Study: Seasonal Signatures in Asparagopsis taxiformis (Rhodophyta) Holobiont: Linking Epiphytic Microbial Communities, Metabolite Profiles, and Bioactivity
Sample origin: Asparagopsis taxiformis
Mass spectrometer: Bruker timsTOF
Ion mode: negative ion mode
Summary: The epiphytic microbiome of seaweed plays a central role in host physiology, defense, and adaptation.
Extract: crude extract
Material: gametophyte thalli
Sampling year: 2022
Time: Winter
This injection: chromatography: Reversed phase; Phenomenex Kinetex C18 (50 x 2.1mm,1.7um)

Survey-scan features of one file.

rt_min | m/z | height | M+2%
1.48 | 124.9381 | 3.7e3 | -
1.48 | 170.8855 | 1.6e3 | -
1.52 | 164.9089 | 2.3e3 | -
1.52 | 404.7248 | 1.9e3 | -
1.53 | 299.8755 | 1.5e3 | -
1.59 | 178.9254 | 1.6e3 | -
1.69 | 531.6297 | 2.2e3 | -
1.71 | 446.6403 | 3.3e3 | -
1.79 | 112.9857 | 1.7e3 | -
1.97 | 166.8977 | 1.8e3 | -
2.05 | 448.6398 | 2.6e3 | -
2.12 | 204.8649 | 4.1e3 | -
2.12 | 202.8672 | 2.3e3 | -
2.17 | 244.9319 | 2.8e3 | -
2.26 | 206.8620 | 2.0e3 | -
2.26 | 116.9285 | 1.4e3 | -
2.36 | 156.9435 | 1.4e3 | -
2.36 | 246.9302 | 1.3e3 | -
2.40 | 203.0236 | 1.4e3 | -
2.41 | 218.8310 | 1.7e3 | -
2.45 | 398.6544 | 1.3e3 | -
2.53 | 214.8350 | 1.4e3 | -
2.64 | 170.8855 | 1.2e3 | -
2.65 | 156.9431 | 1.2e3 | -
2.72 | 296.7420 | 2.0e3 | -
2.74 | 248.7559 | 4.2e3 | -
2.79 | 176.9362 | 2.2e3 | -
2.79 | 288.8876 | 1.5e3 | -
2.79 | 398.7100 | 1.1e3 | -
2.82 | 294.7438 | 1.7e3 | -
3.01 | 141.0170 | 3.7e3 | -
3.06 | 118.9537 | 1.4e3 | -
3.10 | 254.7497 | 3.9e3 | -
3.10 | 358.7159 | 1.6e3 | -
3.18 | 248.8148 | 2.6e3 | -
3.24 | 172.8831 | 1.1e3 | -
3.27 | 250.8125 | 1.8e3 | -
3.42 | 246.9291 | 2.0e3 | -
3.44 | 398.7100 | 1.4e3 | -
3.46 | 356.7181 | 2.8e3 | -
